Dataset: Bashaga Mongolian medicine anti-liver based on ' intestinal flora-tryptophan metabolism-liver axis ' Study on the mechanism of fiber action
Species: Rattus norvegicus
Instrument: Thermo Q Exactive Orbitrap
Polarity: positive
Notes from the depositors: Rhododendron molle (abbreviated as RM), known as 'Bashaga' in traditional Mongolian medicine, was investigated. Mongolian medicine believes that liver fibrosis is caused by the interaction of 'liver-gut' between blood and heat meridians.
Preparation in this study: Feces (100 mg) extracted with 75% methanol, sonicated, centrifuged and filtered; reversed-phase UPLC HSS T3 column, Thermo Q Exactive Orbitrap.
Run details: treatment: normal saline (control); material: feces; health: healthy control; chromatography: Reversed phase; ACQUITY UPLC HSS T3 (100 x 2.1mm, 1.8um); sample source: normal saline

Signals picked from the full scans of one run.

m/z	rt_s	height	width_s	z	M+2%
261.185	216	2.5e5	22	-	-
281.139	216	2.4e5	21	-	-
451.282	216	2.4e5	24	-	-
448.315	216	2.4e5	30	-	-
381.190	216	2.3e5	21	-	-
285.185	216	2.3e5	24	-	-
275.201	218	1.7e6	19	-	-
347.243	218	1.5e6	9	-	-
295.227	218	1.3e6	28	-	-
411.192	218	1.1e6	6	-	-
337.238	218	1.1e6	19	-	-
265.180	218	9.8e5	19	-	-
476.300	218	9.5e5	9	-	-
277.217	218	9.3e5	30	-	-
329.233	218	8.8e5	13	-	-
283.191	218	8.7e5	11	-	-
413.252	218	8.6e5	15	-	-
319.227	218	8.3e5	19	-	-
351.217	218	7.9e5	34	-	-
445.295	218	7.7e5	32	-	-
471.311	218	7.3e5	24	-	-
247.170	218	7.3e5	17	-	-
349.201	218	7.1e5	40	-	-
341.195	218	7.0e5	11	-	-
147.081	218	6.8e5	15	-	-
325.201	218	6.7e5	36	-	-
263.164	218	6.1e5	23	-	-
273.185	218	6.1e5	40	-	-
453.298	218	5.9e5	11	-	-
399.272	218	5.7e5	23	-	-
317.211	218	5.6e5	36	-	-
577.303	218	5.4e5	6	-	-
395.242	218	5.1e5	24	-	-
443.279	218	5.0e5	22	-	-
219.175	218	4.8e5	22	-	-
436.270	218	4.7e5	9	-	-
247.133	218	4.6e5	29	-	-
323.186	218	4.6e5	38	-	-
355.248	218	4.6e5	38	-	-
111.522	218	4.5e5	13	-	-
